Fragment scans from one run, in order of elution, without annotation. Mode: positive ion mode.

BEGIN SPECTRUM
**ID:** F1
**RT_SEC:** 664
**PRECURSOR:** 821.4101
685.436 100
686.444 54
687.441 20
226.955 12
699.273 9
430.917 9
172.885 9
162.111 9
161.109 8
551.350 8
162.129 7
156.139 7
494.555 6
163.121 6
253.159 6
321.868 6
157.096 6
707.836 6
END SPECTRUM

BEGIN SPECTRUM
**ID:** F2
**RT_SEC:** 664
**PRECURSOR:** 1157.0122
494.568 100
495.572 41
498.906 17
226.950 17
1157.008 14
362.936 13
496.575 13
430.913 9
158.963 7
702.865 7
908.560 5
806.810 5
559.243 4
685.432 4
1135.574 4
606.266 4
1090.293 4
355.013 4
END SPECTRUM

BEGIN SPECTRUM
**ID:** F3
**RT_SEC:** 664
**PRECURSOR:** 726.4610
685.440 100
686.443 44
687.444 12
688.441 2
726.468 1
END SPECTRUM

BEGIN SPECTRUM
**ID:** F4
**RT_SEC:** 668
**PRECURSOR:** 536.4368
444.376 100
536.437 80
445.382 69
171.118 47
133.102 37
284.300 36
211.146 27
286.309 26
197.133 26
157.100 23
241.204 22
223.148 21
307.244 21
173.129 21
119.087 20
183.114 20
121.106 19
333.254 19
END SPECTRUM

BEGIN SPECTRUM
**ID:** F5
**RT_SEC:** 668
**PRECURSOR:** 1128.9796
466.539 100
467.540 36
636.246 12
925.553 11
1128.993 11
926.547 10
468.541 10
727.219 7
947.525 7
635.224 7
969.510 6
909.492 6
951.504 6
681.208 6
559.214 6
628.276 6
907.543 6
226.955 6
END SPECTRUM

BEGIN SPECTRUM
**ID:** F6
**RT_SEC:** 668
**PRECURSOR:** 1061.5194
925.552 100
926.551 52
522.597 32
628.259 23
927.549 23
542.235 20
907.539 16
627.257 15
523.610 13
938.475 12
597.253 11
909.559 11
969.512 10
430.915 9
538.277 9
908.548 9
555.218 9
635.219 9
END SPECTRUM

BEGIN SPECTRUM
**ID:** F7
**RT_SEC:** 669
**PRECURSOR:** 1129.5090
466.532 100
467.535 37
925.545 18
947.525 11
635.225 10
887.496 10
561.218 10
970.514 10
952.501 8
929.506 8
927.549 8
969.500 7
948.545 7
226.951 7
838.849 7
577.209 7
574.223 7
915.508 7
END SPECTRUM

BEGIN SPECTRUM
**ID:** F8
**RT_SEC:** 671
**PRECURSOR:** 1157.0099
494.560 100
495.568 28
925.527 22
1157.012 16
496.558 15
426.067 12
636.234 11
770.828 11
948.522 11
497.568 10
942.511 10
567.881 10
406.949 10
490.852 10
500.543 10
635.226 10
926.552 9
750.199 9
END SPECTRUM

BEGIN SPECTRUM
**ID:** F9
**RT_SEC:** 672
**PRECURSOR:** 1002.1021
522.593 100
523.599 65
466.533 31
494.561 26
524.608 16
226.950 12
467.535 12
227.956 12
495.577 11
496.567 11
430.922 9
341.271 9
362.923 7
634.881 7
566.882 7
681.198 7
468.538 7
492.562 7
END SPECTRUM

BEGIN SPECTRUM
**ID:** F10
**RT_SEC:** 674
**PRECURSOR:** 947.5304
466.532 100
467.534 54
362.925 24
226.950 22
947.517 13
925.531 10
527.215 10
765.544 10
542.221 10
420.887 8
576.196 8
468.549 7
701.326 7
872.496 7
635.208 7
838.823 7
944.558 7
945.664 7
END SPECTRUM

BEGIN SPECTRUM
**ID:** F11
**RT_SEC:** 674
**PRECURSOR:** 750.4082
711.377 100
709.380 86
712.377 28
226.949 19
713.385 19
686.430 19
746.831 18
710.380 16
750.414 13
685.435 12
693.337 11
151.154 11
618.526 11
509.579 10
510.825 9
696.386 9
707.867 9
747.842 9
END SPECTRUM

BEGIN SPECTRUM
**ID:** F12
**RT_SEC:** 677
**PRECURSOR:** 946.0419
466.534 100
467.538 39
942.522 12
226.951 9
468.540 9
362.936 8
158.965 6
770.846 6
833.795 6
924.546 5
327.651 5
283.237 4
171.116 4
430.920 4
462.504 4
565.272 4
559.201 4
700.285 4
END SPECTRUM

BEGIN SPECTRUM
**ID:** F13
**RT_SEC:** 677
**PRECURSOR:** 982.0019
502.495 100
503.494 42
226.949 18
430.911 17
634.861 15
362.933 15
242.921 14
200.955 10
90.097 10
536.226 9
506.579 9
325.088 9
505.513 9
913.588 9
501.534 9
294.935 8
404.910 8
515.899 8
END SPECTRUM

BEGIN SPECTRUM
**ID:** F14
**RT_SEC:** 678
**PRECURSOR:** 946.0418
466.537 100
467.539 39
226.949 17
498.903 15
469.554 10
559.219 9
430.920 8
700.295 8
942.554 8
468.543 8
770.858 7
537.231 7
580.295 7
552.270 6
362.934 6
430.966 6
586.248 6
643.546 6
END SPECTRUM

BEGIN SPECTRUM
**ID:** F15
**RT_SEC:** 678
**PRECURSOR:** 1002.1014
522.600 100
523.603 32
466.536 31
226.953 15
494.563 12
467.539 10
362.935 9
158.967 8
430.914 8
495.574 7
524.604 7
702.875 6
838.813 6
339.184 5
228.228 5
619.532 5
608.885 5
583.480 5
END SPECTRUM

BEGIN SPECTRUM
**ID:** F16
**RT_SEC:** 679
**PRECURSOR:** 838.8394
226.951 100
566.890 44
702.864 41
430.913 31
362.927 30
634.878 24
158.966 13
498.907 12
770.848 11
838.842 8
294.941 7
703.868 7
636.884 7
227.954 6
567.895 6
635.886 6
499.908 5
431.919 5
END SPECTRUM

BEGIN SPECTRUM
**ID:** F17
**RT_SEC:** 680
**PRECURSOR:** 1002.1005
522.596 100
523.600 39
466.532 28
226.950 28
524.599 19
522.671 12
494.571 12
495.567 9
702.875 9
309.011 9
468.548 9
634.881 9
467.541 9
507.373 8
358.206 7
362.987 7
566.892 7
362.921 7
END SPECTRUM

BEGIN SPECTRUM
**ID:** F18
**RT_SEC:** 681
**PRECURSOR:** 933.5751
661.299 100
933.565 76
575.262 76
515.241 47
662.300 42
887.565 23
576.267 20
226.950 19
931.590 19
607.256 18
663.301 17
516.241 14
577.262 14
593.270 14
653.296 13
566.263 13
547.273 13
888.573 13
END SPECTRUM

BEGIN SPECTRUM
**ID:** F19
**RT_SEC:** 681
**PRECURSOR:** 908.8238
904.565 100
905.567 96
226.951 48
362.924 40
906.571 40
607.285 33
520.244 29
521.244 29
770.843 26
608.284 25
430.915 25
888.556 19
606.281 18
838.841 16
887.556 14
522.253 14
702.865 13
566.886 13
END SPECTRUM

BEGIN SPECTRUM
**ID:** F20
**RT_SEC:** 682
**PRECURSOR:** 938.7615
226.952 100
662.301 55
362.924 35
430.908 34
575.256 31
634.872 30
566.902 27
663.306 26
889.593 25
576.265 25
934.586 21
158.968 18
498.901 18
277.176 17
935.575 16
294.940 16
522.589 16
622.942 16
END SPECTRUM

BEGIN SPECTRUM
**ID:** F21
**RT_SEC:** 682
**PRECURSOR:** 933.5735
661.298 100
933.575 63
575.262 41
226.949 36
662.303 31
931.593 26
515.240 24
466.534 19
576.265 19
653.303 16
516.241 16
473.229 15
520.237 15
593.272 15
487.253 15
887.555 15
521.237 14
663.308 14
END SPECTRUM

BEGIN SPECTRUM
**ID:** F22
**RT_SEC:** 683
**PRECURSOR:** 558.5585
558.561 100
226.954 11
151.103 8
216.923 8
230.925 8
345.161 8
381.299 7
407.887 7
218.920 7
244.064 7
283.056 7
426.944 6
443.083 6
215.063 6
305.803 6
510.236 6
352.896 5
556.282 5
END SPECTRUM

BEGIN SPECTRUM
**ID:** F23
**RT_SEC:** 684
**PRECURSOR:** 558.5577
558.555 100
227.953 13
226.949 12
556.888 9
502.877 9
555.336 9
555.576 8
555.527 8
158.960 8
368.001 8
516.513 8
254.296 8
491.437 8
140.950 7
220.925 7
529.760 7
216.922 7
218.912 7
END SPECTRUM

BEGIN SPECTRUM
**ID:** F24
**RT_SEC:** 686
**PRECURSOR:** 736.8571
226.950 100
430.912 53
362.927 49
158.964 28
566.887 24
522.604 15
733.543 10
634.875 10
499.890 9
702.875 9
180.032 9
406.232 9
629.852 9
354.894 8
667.069 8
399.222 8
733.486 8
734.786 8
END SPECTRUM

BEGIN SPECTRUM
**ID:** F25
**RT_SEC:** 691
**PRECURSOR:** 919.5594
683.286 100
919.567 28
597.245 26
591.265 24
539.243 24
226.953 19
907.540 13
684.286 13
570.257 10
659.297 9
362.924 9
477.266 9
535.237 9
677.325 9
657.272 8
682.280 8
575.259 8
522.605 8
END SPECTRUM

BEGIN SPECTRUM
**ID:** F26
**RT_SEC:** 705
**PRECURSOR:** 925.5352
683.286 100
684.288 54
539.249 25
685.293 23
682.278 20
597.249 20
907.540 17
598.258 15
540.258 11
542.226 11
657.271 11
922.015 10
483.209 9
542.270 9
555.251 8
510.196 8
538.222 8
910.535 7
END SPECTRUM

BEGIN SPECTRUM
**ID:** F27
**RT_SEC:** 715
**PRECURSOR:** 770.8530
226.951 100
498.901 60
158.964 25
362.926 19
430.912 19
634.881 15
566.888 15
320.878 8
635.916 8
530.843 7
159.966 7
238.235 7
474.888 6
636.909 6
108.080 6
768.651 6
127.858 6
198.978 6
END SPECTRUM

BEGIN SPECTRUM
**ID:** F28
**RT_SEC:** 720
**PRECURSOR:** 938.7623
226.952 100
362.932 32
522.599 24
430.916 19
634.871 17
909.545 15
838.828 15
702.867 14
523.602 14
363.021 13
498.903 11
432.925 11
631.229 10
352.911 10
463.259 10
504.246 10
557.211 10
568.205 10
END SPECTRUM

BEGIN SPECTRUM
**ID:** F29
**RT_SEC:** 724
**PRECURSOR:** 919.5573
226.951 100
683.277 66
907.528 65
919.569 57
541.221 51
551.234 51
542.247 47
627.252 38
534.257 36
527.202 35
917.586 33
540.217 32
504.250 31
583.272 31
242.934 29
430.910 29
917.540 29
503.246 29
END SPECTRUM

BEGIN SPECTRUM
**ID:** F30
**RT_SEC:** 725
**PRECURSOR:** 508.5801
508.583 100
256.294 7
190.931 5
242.928 5
447.903 5
439.150 4
256.262 4
158.960 4
505.820 4
437.368 3
166.070 3
226.953 3
257.308 3
430.915 3
506.596 3
END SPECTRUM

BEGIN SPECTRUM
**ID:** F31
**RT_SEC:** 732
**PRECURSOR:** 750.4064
709.381 100
711.385 57
710.388 45
712.385 15
693.346 7
713.380 5
694.360 5
226.955 4
183.001 3
711.631 3
501.657 3
653.324 2
711.897 2
696.377 2
706.967 2
747.850 2
750.417 2
124.976 2
END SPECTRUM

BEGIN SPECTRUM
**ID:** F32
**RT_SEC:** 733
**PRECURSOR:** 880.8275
226.953 100
575.297 80
466.550 76
878.653 67
836.831 61
855.327 61
386.370 59
498.911 57
877.629 57
650.898 56
752.631 54
842.015 53
310.908 51
362.930 51
676.860 51
507.146 50
531.239 50
742.531 50
END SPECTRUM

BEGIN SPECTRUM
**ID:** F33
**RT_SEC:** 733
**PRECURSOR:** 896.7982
520.247 100
606.287 86
226.952 55
575.265 55
635.291 41
460.231 36
547.271 32
519.227 31
430.921 30
593.263 30
362.924 30
661.298 27
515.239 26
886.558 24
505.219 23
533.260 23
459.217 19
163.147 19
END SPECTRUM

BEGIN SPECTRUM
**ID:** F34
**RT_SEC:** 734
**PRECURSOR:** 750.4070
709.380 100
711.379 63
710.381 48
712.381 19
713.389 8
693.349 5
226.949 4
694.350 4
750.411 3
746.840 2
696.358 2
430.915 2
712.170 2
653.313 2
654.336 2
441.297 2
655.304 2
447.913 1
END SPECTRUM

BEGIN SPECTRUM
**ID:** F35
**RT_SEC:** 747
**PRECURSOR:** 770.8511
226.952 100
430.914 47
498.902 36
362.928 30
158.964 27
417.022 20
634.877 20
473.067 17
566.883 17
227.961 14
770.852 12
635.878 10
567.892 10
500.907 10
573.178 9
160.975 8
360.945 8
262.193 8
END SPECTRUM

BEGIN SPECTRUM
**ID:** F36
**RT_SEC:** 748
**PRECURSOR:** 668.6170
226.953 100
362.930 32
430.911 22
294.937 18
283.255 18
158.967 15
566.895 14
312.309 11
498.901 11
456.861 11
227.957 11
666.614 11
634.885 9
243.913 9
665.933 9
432.922 9
450.299 8
363.929 8
END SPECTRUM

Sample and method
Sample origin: Cyanobacteria
Acquired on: maXis
Preparation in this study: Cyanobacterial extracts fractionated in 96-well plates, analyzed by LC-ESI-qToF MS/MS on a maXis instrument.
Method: LC-ESI-qToF MS/MS, maXis
Title: Cyanobacteria
